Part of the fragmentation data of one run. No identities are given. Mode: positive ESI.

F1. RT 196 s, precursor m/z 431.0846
strong (>30%): 318.902 320.887 342.986 413.114
medium (5-30%): 158.905 208.917 340.972 341.987 412.481 414.187

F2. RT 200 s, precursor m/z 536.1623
strong (>30%): 149.044 281.050 299.060 415.034
medium (5-30%): 167.055 221.083 223.062 341.016 344.974 359.026

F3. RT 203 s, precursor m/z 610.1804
strong (>30%): 285.008 355.068
medium (5-30%): 149.044 221.083 239.093 281.049 299.060 400.982 415.034 418.992

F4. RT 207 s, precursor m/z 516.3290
strong (>30%): 379.745 481.134 498.159 499.233 507.447
medium (5-30%): 430.813 459.138 460.366 462.911 500.299

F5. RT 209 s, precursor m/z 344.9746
strong (>30%): 317.090 327.072 344.972
medium (5-30%): 170.059 188.175 269.975 288.287 313.218 326.076 327.231

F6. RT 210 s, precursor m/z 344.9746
strong (>30%): 327.073
medium (5-30%): 326.215 328.109 328.944

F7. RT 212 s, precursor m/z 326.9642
strong (>30%): 250.960
medium (5-30%): 174.966 308.252 309.241
weak (<5%): 133.027 253.274 267.207

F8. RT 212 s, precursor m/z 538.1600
strong (>30%): 149.044 281.049 283.047 299.060 300.061 301.057 346.972 521.915
medium (5-30%): 460.947 522.913

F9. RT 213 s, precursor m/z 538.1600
strong (>30%): 505.144 521.147
medium (5-30%): 281.029 282.067 283.026 520.408

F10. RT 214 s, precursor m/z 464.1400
strong (>30%): 404.938 445.999
medium (5-30%): 95.045 113.987 268.889 296.902 311.730 326.956 334.317 414.663

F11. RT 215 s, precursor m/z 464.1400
strong (>30%): 446.193 447.108
medium (5-30%): 428.101 434.038 445.541 453.299 455.072
weak (<5%): 404.121

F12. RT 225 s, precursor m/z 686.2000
strong (>30%): 429.059 431.060
medium (5-30%): 341.051 341.992 343.045 355.081 357.126 430.074 668.427 669.339

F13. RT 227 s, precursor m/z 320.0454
strong (>30%): 302.095 302.996
medium (5-30%): 170.095 201.204 230.129 285.039 292.167 301.213
weak (<5%): 305.905

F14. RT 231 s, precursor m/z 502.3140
strong (>30%): 459.200 484.242 485.258 493.930
medium (5-30%): 281.168 361.294 415.197 466.165 492.770 496.194

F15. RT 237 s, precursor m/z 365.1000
strong (>30%): 329.030 347.104
medium (5-30%): 185.025 203.076 309.178 334.902 348.085 355.944 357.091 358.980

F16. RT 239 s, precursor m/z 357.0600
strong (>30%): 268.970 339.102
medium (5-30%): 245.201 257.231 267.095 268.156 281.217 311.161 340.236 341.123

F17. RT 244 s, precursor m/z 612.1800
strong (>30%): 285.008 355.068 356.068 357.065
medium (5-30%): 149.044 221.083 223.080 239.094 287.005 299.061

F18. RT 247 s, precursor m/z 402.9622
strong (>30%): 385.249 386.241 387.971
medium (5-30%): 283.285 297.190 347.264 367.197 384.276 387.021 394.689

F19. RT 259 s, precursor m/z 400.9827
strong (>30%): 300.091 341.129 371.191 383.207 384.107 386.000 392.750
medium (5-30%): 299.140 382.275 391.881

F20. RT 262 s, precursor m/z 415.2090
strong (>30%): 119.043
medium (5-30%): 126.996 133.025 277.026 295.069 397.177
weak (<5%): 279.071 280.185 398.242 406.154

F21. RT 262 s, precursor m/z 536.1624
strong (>30%): 149.044 281.050 299.060 415.034
medium (5-30%): 167.055 221.083 223.062 341.016 344.975 359.027

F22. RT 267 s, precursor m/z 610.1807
strong (>30%): 285.008 355.068
medium (5-30%): 149.044 221.083 239.094 281.050 299.060 400.982 415.034 418.993

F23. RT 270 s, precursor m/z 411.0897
strong (>30%): 274.864 369.119 393.169 394.169
medium (5-30%): 363.050 365.150 367.247 375.215 383.286 401.940

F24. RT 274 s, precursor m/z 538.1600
strong (>30%): 505.100 521.133
medium (5-30%): 281.092 282.985 520.271
weak (<5%): 282.075

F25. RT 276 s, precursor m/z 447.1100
strong (>30%): 431.092
medium (5-30%): 174.883 343.065 417.191 429.121 430.276

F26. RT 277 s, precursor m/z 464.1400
strong (>30%): 446.108 447.079
medium (5-30%): 404.187 420.408 421.099 429.262 433.336 434.236 448.001 455.175

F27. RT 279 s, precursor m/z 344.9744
strong (>30%): 328.090
medium (5-30%): 327.223 329.164
weak (<5%): 239.133

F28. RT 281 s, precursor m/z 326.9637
strong (>30%): 133.085 326.962
medium (5-30%): 98.984 174.991 177.111
weak (<5%): 221.137 308.060 310.154 310.200

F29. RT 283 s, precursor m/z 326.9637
strong (>30%): 133.047 177.058 221.091 250.973 309.135
medium (5-30%): 89.052 174.980 239.092 283.192 310.130

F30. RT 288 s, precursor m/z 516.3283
strong (>30%): 481.109 498.209 499.230
medium (5-30%): 379.881 430.880 456.440 473.060 480.117 500.147 507.571

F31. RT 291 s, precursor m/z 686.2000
strong (>30%): 429.071 430.051 431.038
medium (5-30%): 342.045 343.011 355.119 357.064 668.402 669.275 674.489

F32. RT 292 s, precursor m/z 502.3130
strong (>30%): 133.085
medium (5-30%): 114.961 121.028 145.074 212.079 276.339 361.272 406.939 459.240 485.120

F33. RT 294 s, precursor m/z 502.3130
strong (>30%): 361.337 484.219 485.267
medium (5-30%): 177.118 221.091 309.108 397.278 404.794 415.201 466.155

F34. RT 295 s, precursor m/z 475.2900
strong (>30%): 419.219
medium (5-30%): 363.188 445.219 457.262 458.294 466.337
weak (<5%): 416.285

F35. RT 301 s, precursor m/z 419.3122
strong (>30%): 363.141 389.249 401.158 402.135
medium (5-30%): 127.131 275.153 293.119 359.302 403.109 410.900

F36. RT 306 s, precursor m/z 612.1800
strong (>30%): 91.057 149.044 221.083 285.008 286.008 287.005 299.060 355.067 356.069 357.065

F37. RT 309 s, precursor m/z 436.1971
strong (>30%): 300.852 323.028 324.895 418.017 419.120
medium (5-30%): 321.996 323.996 394.078 409.038 427.522

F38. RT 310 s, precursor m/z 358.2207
strong (>30%): 341.156
medium (5-30%): 263.754 264.926 316.947 340.148
weak (<5%): 298.102 349.166

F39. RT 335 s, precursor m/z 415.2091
strong (>30%): 119.054
medium (5-30%): 127.004 132.985 277.078 295.104 397.207 398.108
weak (<5%): 279.131

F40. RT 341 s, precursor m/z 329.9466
strong (>30%): 288.917 312.056
medium (5-30%): 253.024 253.941 311.222 312.991 320.788
weak (<5%): 163.049

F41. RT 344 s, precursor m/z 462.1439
strong (>30%): 291.937 362.907 386.874 402.962 404.941 444.024
medium (5-30%): 274.877 309.947 367.918 385.925

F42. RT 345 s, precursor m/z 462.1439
strong (>30%): 367.894 420.842 444.034 445.026
medium (5-30%): 348.075 368.802 386.055 419.775 427.131 445.825

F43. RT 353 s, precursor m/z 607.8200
strong (>30%): 590.751
medium (5-30%): 494.037 589.296 591.480

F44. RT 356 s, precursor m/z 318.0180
strong (>30%): 300.198
medium (5-30%): 151.026 270.219 299.254 301.150
weak (<5%): 273.299

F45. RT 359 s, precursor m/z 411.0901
strong (>30%): 297.037 369.307 393.107 394.048
medium (5-30%): 317.085 351.207 367.201 370.107 375.225 402.781

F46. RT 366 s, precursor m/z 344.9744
strong (>30%): 327.103
medium (5-30%): 250.855 326.111 328.070 328.923
weak (<5%): 285.150 299.150 301.207

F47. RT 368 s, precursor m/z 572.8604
strong (>30%): 458.999 478.900 531.902 554.574 555.287 556.063 564.604
medium (5-30%): 529.256 543.238 563.563

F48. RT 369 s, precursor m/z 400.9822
strong (>30%): 383.137 384.176
medium (5-30%): 300.139 301.093 327.150 341.039 360.056 371.146 386.017 392.831

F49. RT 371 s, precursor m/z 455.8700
strong (>30%): 438.684
medium (5-30%): 361.912 395.231 425.220 437.208 439.317
weak (<5%): 342.043 396.168 414.886 426.230

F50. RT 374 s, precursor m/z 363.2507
strong (>30%): 247.048 268.947 307.073 327.025 345.001
medium (5-30%): 99.054 148.948 265.185 328.038 346.028

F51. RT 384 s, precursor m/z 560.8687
strong (>30%): 158.905 542.537 543.223
medium (5-30%): 447.093 448.967 466.776 489.259 531.365 544.067 551.919

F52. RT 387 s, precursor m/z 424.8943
strong (>30%): 158.891
medium (5-30%): 330.950 383.767 406.163 407.117 407.979
weak (<5%): 310.146 311.007

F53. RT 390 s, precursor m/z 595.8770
strong (>30%): 554.940 578.691
medium (5-30%): 482.107 502.115 550.372 565.278 572.891 577.612 579.322 587.099

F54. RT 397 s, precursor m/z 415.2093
strong (>30%): 119.049
medium (5-30%): 126.956 277.128 295.064 397.179 398.070
weak (<5%): 133.029

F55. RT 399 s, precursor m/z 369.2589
strong (>30%): 255.121 299.123
medium (5-30%): 165.046 195.017 209.050 247.121 277.126 323.141 327.055 351.161

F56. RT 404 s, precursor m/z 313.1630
strong (>30%): 195.124 295.085
medium (5-30%): 205.140 237.130 239.141 255.130 267.120 271.176 296.081
weak (<5%): 285.087

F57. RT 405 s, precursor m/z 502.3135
strong (>30%): 361.273 460.853 461.924 484.201 485.228
medium (5-30%): 397.277 478.839 492.959 493.808 502.309

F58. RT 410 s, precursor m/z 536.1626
strong (>30%): 149.044 281.050 299.060 344.975
medium (5-30%): 167.055 221.083 223.063 359.027 415.034 520.916

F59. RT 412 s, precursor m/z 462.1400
strong (>30%): 444.053 445.063
medium (5-30%): 367.975 403.057 420.778 427.173 432.234 452.808
weak (<5%): 418.117 445.821

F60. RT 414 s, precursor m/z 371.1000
strong (>30%): 165.087 166.092 195.098 285.008 301.116 355.068
medium (5-30%): 196.102 233.150 255.155 256.158

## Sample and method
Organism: Homo sapiens
Mass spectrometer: LTQ Orbitrap Velos
Preparation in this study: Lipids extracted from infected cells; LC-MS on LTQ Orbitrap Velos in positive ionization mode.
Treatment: icSARS-CoV infection
Dose: MOI 5
Strain: 2B4
Material: cells
Time: 12 h post-infection
Method: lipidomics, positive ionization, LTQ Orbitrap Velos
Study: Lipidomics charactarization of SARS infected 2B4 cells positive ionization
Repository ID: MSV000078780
